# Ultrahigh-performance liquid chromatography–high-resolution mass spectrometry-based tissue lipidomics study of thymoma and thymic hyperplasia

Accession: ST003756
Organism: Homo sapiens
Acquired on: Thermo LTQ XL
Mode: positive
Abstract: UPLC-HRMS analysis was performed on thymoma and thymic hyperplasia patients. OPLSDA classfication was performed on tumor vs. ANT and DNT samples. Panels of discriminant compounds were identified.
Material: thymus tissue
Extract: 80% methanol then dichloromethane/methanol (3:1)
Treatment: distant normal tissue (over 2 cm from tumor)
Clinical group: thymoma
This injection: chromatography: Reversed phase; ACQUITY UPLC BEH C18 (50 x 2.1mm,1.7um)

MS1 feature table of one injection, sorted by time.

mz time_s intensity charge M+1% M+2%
132.137 13 5.6e3 - - -
174.160 17 7.4e4 - - -
132.101 17 5.9e4 - - -
145.169 17 4.3e4 - - -
102.129 17 4.4e3 - - -
111.091 22 8.4e4 - - -
594.215 28 2.5e4 - - -
668.754 28 2.0e4 - - -
443.673 29 6.8e4 2 44 -
480.680 29 6.7e4 2 72 -
549.703 29 6.5e4 2 95 -
497.192 29 5.9e4 2 63 -
542.694 29 4.7e4 2 102 -
451.669 29 4.7e4 2 48 -
392.152 29 4.6e4 2 60 -
525.194 29 4.5e4 2 82 -
541.197 29 3.0e4 - - -
435.169 29 2.9e4 - - -
415.154 29 2.8e4 - - -
460.675 29 2.8e4 - - -
577.715 29 2.8e4 - - -
465.690 29 2.7e4 - - -
595.223 29 2.5e4 - - -
495.184 29 2.4e4 - - -
488.184 29 2.2e4 2 85 -
445.688 30 6.3e4 - - -
429.170 30 5.8e4 2 42 -
406.150 30 5.5e4 - - -
474.183 30 5.5e4 2 65 -
570.715 30 5.4e4 2 39 -
616.234 30 5.2e4 2 93 -
696.434 30 3.1e4 - - -
714.273 30 2.1e4 - - -
675.244 30 2.0e4 - - -
144.101 30 1.9e4 - - -
379.249 30 1.9e4 - - -
198.687 30 1.7e4 - - -
481.260 31 7.3e4 - - -
608.383 31 6.8e4 1 44 -
525.286 31 6.3e4 - - -
